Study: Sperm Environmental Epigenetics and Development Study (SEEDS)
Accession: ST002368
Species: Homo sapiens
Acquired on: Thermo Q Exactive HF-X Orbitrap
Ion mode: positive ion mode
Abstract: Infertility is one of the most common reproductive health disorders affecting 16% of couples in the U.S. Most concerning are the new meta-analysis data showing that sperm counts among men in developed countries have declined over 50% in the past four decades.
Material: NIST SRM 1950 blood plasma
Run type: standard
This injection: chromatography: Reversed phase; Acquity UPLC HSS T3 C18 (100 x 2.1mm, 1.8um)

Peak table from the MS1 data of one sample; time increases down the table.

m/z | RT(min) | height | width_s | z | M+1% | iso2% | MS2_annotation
191.180 | 13.54 | 4.4e7 | 4 | 1 | 15 | - | C14H23+
223.206 | 13.54 | 3.3e7 | 4 | 1 | 16 | - | C15H27O+
209.190 | 13.54 | 3.0e7 | 4 | 1 | 15 | - | C14H25O+
135.117 | 13.54 | 2.2e7 | 4 | 1 | 11 | - | C10H15+
153.128 | 13.54 | 1.6e7 | 6 | 1 | 11 | - |
311.153 | 13.54 | 9.9e6 | 9 | - | - | - |
316.321 | 13.64 | 4.5e7 | 6 | 1 | 20 | - |
118.123 | 13.64 | 3.7e7 | 17 | - | - | - |
149.012 | 13.66 | 1.0e8 | 25 | - | - | - |
139.073 | 13.66 | 9.3e7 | 20 | - | - | - |
166.985 | 13.66 | 5.5e7 | 118 | - | - | - |
164.985 | 13.66 | 5.3e7 | 118 | - | - | - |
151.005 | 13.66 | 2.3e7 | 21 | - | - | - |
134.118 | 13.66 | 2.2e7 | 48 | - | - | - |
168.980 | 13.66 | 2.1e7 | 60 | - | - | - |
163.988 | 13.66 | 1.5e7 | 39 | 1 | 3 | - |
132.958 | 13.66 | 1.2e7 | 11 | - | - | - |
122.975 | 13.66 | 1.0e7 | 34 | - | - | - |
120.979 | 13.69 | 2.6e7 | 18 | - | - | - |
118.979 | 13.69 | 1.9e7 | 27 | 1 | 3 | - |
116.986 | 13.77 | 5.2e7 | 9 | - | - | - |
277.180 | 13.79 | 1.7e7 | 9 | - | - | - | C17H25O3+
299.162 | 13.79 | 1.0e7 | 6 | - | - | - |
149.012 | 13.84 | 9.9e7 | 16 | - | - | - |
116.986 | 13.84 | 5.0e7 | 16 | - | - | - |
120.979 | 13.84 | 2.6e7 | 8 | - | - | - |
257.151 | 13.84 | 1.0e7 | 5 | - | - | - |
134.118 | 13.87 | 2.1e7 | 6 | - | - | - |
199.011 | 13.87 | 1.0e7 | 173 | - | - | - |
337.235 | 13.87 | 1.0e7 | 6 | - | - | - |
132.958 | 13.90 | 1.1e7 | 8 | - | - | - |
118.123 | 13.92 | 3.5e7 | 6 | - | - | - |
99.080 | 13.92 | 1.6e7 | 65 | - | - | - |
163.988 | 13.92 | 1.5e7 | 14 | - | - | - |
122.975 | 13.92 | 1.0e7 | 19 | - | - | - |
151.005 | 13.98 | 2.2e7 | 8 | - | - | - |
301.141 | 14.00 | 2.2e7 | 6 | - | - | - |
149.012 | 14.08 | 9.7e7 | 22 | - | - | - |
118.123 | 14.08 | 3.8e7 | 8 | - | - | - |
163.988 | 14.08 | 1.6e7 | 8 | 1 | 3 | - |
